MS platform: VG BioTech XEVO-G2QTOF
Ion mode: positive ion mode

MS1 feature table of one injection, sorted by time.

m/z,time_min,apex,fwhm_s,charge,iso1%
1013.672,11.96,1.9e2,10,1,45
548.836,11.96,1.6e2,2,2,50
794.571,11.96,1.5e2,4,-,-
751.528,11.96,1.2e2,8,-,-
251.181,11.96,1.2e2,6,-,-
234.967,11.97,3.4e2,2,-,-
122.923,11.97,2.6e2,12,-,-
970.645,11.97,1.9e2,4,-,-
494.345,11.97,1.7e2,6,-,-
838.551,11.97,1.6e2,4,-,-
225.169,11.97,1.6e2,4,-,-
170.091,11.97,1.5e2,3,-,-
969.669,11.97,1.5e2,4,-,-
684.574,11.97,1.5e2,7,-,-
427.155,11.97,1.3e2,6,-,-
103.954,11.97,1.2e2,8,-,-
139.915,11.97,1.2e2,2,-,-
337.212,11.98,2.0e2,8,-,-
102.092,11.98,1.9e2,10,-,-
369.200,11.98,1.4e2,8,-,-
505.305,11.98,1.2e2,4,-,-
135.080,11.98,1.2e2,8,-,-
504.314,11.99,3.0e2,4,-,-
881.617,11.99,2.5e2,6,-,-
838.604,11.99,1.1e2,2,-,-
363.149,11.99,1.7e2,4,-,-
839.573,11.99,1.4e2,5,-,-
422.296,11.99,1.2e2,6,-,-
795.546,12.00,1.6e2,6,-,-
184.987,12.00,1.3e2,3,-,-
641.551,12.00,1.2e2,3,-,-
860.653,12.00,1.2e2,5,-,-
232.806,12.00,1.1e2,4,-,-
349.182,12.01,3.0e2,5,-,-
640.536,12.01,2.5e2,3,-,-
365.166,12.01,2.5e2,4,-,-
662.459,12.01,2.3e2,6,-,-
347.191,12.01,1.1e2,3,-,-
573.410,12.02,3.5e2,6,-,-
338.349,12.02,2.1e2,4,-,-
